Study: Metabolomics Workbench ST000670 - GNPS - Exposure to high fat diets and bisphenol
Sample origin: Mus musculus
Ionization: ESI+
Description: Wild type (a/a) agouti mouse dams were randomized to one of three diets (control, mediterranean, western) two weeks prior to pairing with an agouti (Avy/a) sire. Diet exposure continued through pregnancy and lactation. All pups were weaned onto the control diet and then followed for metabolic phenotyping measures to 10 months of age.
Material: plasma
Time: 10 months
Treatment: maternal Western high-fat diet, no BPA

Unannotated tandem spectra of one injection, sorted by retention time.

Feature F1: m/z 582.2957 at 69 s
strong (>30%): 566.3218 582.2939
medium (5-30%): 383.2558 507.2466 523.2209 544.3392
weak (<5%): 146.9818 162.9546 184.0735 361.2763 564.5262

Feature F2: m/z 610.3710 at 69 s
strong (>30%): 531.2490 590.3202 610.3719
medium (5-30%): 184.0736 407.2521 523.2245 566.3203 582.2955
weak (<5%): 146.9810 385.2785

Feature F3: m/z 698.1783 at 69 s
strong (>30%): 616.1754
medium (5-30%): 557.1633 656.1677 698.1788
weak (<5%): 498.1508 594.1641 676.2356

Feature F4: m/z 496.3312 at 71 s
strong (>30%): 478.3199 496.3307
medium (5-30%): 184.0730 185.0758 186.0773 337.2723
weak (<5%): 104.1087 240.0990 434.2565 440.3183 442.3409 494.7487

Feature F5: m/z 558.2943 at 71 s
strong (>30%): 457.2343 516.3058 558.2966
medium (5-30%): 496.3315 499.2231
weak (<5%): 86.0975 146.9821 162.9547 311.2571 337.2761 413.2095 478.3225

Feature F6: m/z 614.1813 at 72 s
strong (>30%): 558.2964 606.2957 614.1817
medium (5-30%): 499.2245 516.3085 547.2234
weak (<5%): 457.2344 555.1634

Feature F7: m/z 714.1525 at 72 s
strong (>30%): 558.3000 606.2958 614.1852 672.1410
medium (5-30%): 516.3076 547.2259 555.1707 714.1538
weak (<5%): 162.9527 457.2405 473.1960 499.2139 499.2350 532.2749 537.1237 568.3356 610.1457 654.1288 654.3356 672.1212 674.2413 690.1511

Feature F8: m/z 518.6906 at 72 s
strong (>30%): 184.0730 494.3236
medium (5-30%): 124.9997 311.2597 476.3124
weak (<5%): 104.1067 417.2426 500.3105

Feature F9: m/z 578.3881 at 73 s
strong (>30%): 483.2471 520.3395 542.3201
medium (5-30%): 146.9818 184.0735 337.2724 385.2758 526.2919 578.3874
weak (<5%): 359.2524 525.1786 526.3384 566.3320

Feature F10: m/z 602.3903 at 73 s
strong (>30%): 184.0732 544.3398
medium (5-30%): 483.2513 520.3381 542.3210 602.3958
weak (<5%): 337.2770 526.3292

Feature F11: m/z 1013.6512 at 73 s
strong (>30%): 544.3399 1013.6580
medium (5-30%): 184.0733 494.3229 520.3413
weak (<5%): 483.2485 526.3022 526.3309 542.3240 567.3215 590.3347 602.3279 602.3929 616.1812 623.4421

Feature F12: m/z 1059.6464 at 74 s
strong (>30%): 1037.6565
medium (5-30%): 494.3252 544.3411 1013.6578 1059.6362
weak (<5%): 184.0735 566.3210

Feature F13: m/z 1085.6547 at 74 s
strong (>30%): 1061.6554 1085.6559
medium (5-30%): 542.3221 566.3203 1037.6569 1059.6426
weak (<5%): 184.0728 483.2499 494.3257 507.2478 544.3349 568.3394 1013.6522 1060.6382

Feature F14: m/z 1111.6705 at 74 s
strong (>30%): 1087.6720 1111.6737
medium (5-30%): 544.3402 568.3399
weak (<5%): 184.0725 520.3389 526.3270 1088.6766

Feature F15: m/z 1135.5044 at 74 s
strong (>30%): 1111.6735 1135.5100
medium (5-30%): 568.3387 616.1749
weak (<5%): 184.0731 544.3409 567.3224 1087.6698 1111.4957

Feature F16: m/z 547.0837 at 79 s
strong (>30%): 184.0732
medium (5-30%): 104.1075 124.9998 185.0757 186.0772 526.3279 529.3382 544.3386
weak (<5%): 187.0793 528.3364

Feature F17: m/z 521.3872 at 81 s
strong (>30%): 184.0734 185.0764 503.3337
medium (5-30%): 104.1080 105.1107 124.9996 519.6773
weak (<5%): 86.0976 258.1098 338.2769 444.2590

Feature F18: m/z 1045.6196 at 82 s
strong (>30%): 520.3402 544.3404 1045.6278
medium (5-30%): 184.0732
weak (<5%): 521.3438 526.3319 568.3387

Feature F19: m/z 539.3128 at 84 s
strong (>30%): 522.3453
medium (5-30%): 104.1073 184.0728 185.0766 186.0779 337.2062 473.1998 502.3299 504.3361 539.3127
weak (<5%): 124.9986 240.1002 319.1975 337.2729 502.2577 503.3317 520.3391

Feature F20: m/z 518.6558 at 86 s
strong (>30%): 184.0733 313.2731 459.2475
medium (5-30%): 146.9807 496.3392
weak (<5%): 86.0972 125.0000 473.1973 478.3303

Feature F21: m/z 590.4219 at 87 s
strong (>30%): 483.2486 542.3221 590.4269
medium (5-30%): 337.2746 531.2492 573.3993
weak (<5%): 133.0859 146.9819 247.2038 291.2313 439.2235 447.2599

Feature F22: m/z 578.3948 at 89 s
strong (>30%): 184.0731 520.3400 570.3549
medium (5-30%): 459.2481 518.3206 552.3434 578.3898
weak (<5%): 104.1072 124.9997 451.1627 502.3288 561.2706

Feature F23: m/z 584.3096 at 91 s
strong (>30%): 534.2939 584.3102
medium (5-30%): 184.0732 475.2221 497.3429 525.2371
weak (<5%): 104.1055 162.9553 496.3371 508.3384 524.3315 534.3495

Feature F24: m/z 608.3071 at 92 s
strong (>30%): 584.3105 608.3105
medium (5-30%): 497.3437 525.2379 549.2375
weak (<5%): 104.1076 162.9557 184.0736 475.2190 496.3384 521.3439 534.2943 555.4348 584.4262 584.4802

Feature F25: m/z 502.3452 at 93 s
strong (>30%): 400.3428 502.3497
medium (5-30%): 341.2686 361.2732 443.2736 484.2779 485.3460
weak (<5%): 291.2363 313.2733 359.2062 399.2481 485.3096 485.3661

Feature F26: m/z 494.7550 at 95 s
strong (>30%): 478.3267
medium (5-30%): 184.0726 337.2744 419.2628 461.1850 478.2875
weak (<5%): 125.0024 461.2456 476.8264 477.2133

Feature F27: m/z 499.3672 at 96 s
strong (>30%): 184.0734
medium (5-30%): 124.9995 185.0762 186.0774 313.2711 478.3270 481.3396 496.3409
weak (<5%): 104.1070 419.2534

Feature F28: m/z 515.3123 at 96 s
strong (>30%): 499.3464
medium (5-30%): 104.1077 184.0722 185.0768 186.0774 478.3305 481.3362
weak (<5%): 313.2740 419.2488 449.1968 478.2640 496.3377 497.7627 515.3178

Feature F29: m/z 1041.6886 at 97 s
strong (>30%): 1041.6892
medium (5-30%): 496.3398 546.3549 991.6727
weak (<5%): 184.0725 478.3283 510.3569 599.4395

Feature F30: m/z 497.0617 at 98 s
strong (>30%): 184.0732 185.0763 479.3333
medium (5-30%): 104.1079 105.1108 124.9997 314.2777 478.3293
weak (<5%): 86.0976 258.1099 313.2738 420.2588

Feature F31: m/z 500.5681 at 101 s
strong (>30%): 184.0725 498.3452
medium (5-30%): 185.0759 186.0773 480.3337 482.3395
weak (<5%): 124.9992 187.0809 314.2730 315.2796

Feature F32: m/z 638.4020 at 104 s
strong (>30%): 184.0725 528.3134 638.4017
medium (5-30%): 387.2895
weak (<5%): 125.0013 313.2711 441.2171 469.2857 475.2220 478.3364 496.3405 504.3409 510.3002 522.3495 523.3562 528.3584 528.8237 534.2923 560.3085 578.2605 578.3331 580.3683

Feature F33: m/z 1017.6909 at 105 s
strong (>30%): 1017.6862
medium (5-30%): 496.3405 522.3563
weak (<5%): 184.0731 478.3297 504.3445 528.3212 599.4395 625.4549 1014.4164

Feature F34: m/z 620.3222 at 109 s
strong (>30%): 184.0731 572.3707 620.3240
medium (5-30%): 504.2757 554.3586 560.3035
weak (<5%): 104.1074 339.2188 445.2014 475.2092 501.2277

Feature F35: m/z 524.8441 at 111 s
strong (>30%): 184.0733 510.3559
medium (5-30%): 104.1074 124.9993 185.0766 186.0775 492.3470 506.3510
weak (<5%): 86.0966 105.1095 341.2938 507.3558

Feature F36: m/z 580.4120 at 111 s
strong (>30%): 522.3564
medium (5-30%): 184.0729 504.3460 524.3602 540.3668 580.4066

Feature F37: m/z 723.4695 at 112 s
strong (>30%): 723.4663
medium (5-30%): 522.3546 594.3679
weak (<5%): 184.0730 504.3440 535.2796 540.3532 540.3748 580.3685 721.1735

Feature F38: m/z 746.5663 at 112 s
strong (>30%): 746.5626
medium (5-30%): 547.3316 723.4652
weak (<5%): 89.0596 133.0854 177.1116 184.0725 221.1381 503.3080 729.5342

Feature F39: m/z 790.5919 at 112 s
strong (>30%): 746.5616 790.5886
medium (5-30%): 547.3338 591.3568
weak (<5%): 133.0854 177.1118 723.4643 729.5311 746.4669

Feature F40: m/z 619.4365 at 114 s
strong (>30%): 614.4843 619.4407
medium (5-30%): 415.2546
weak (<5%): 133.0861 177.1117 327.2035 555.1679 614.1835
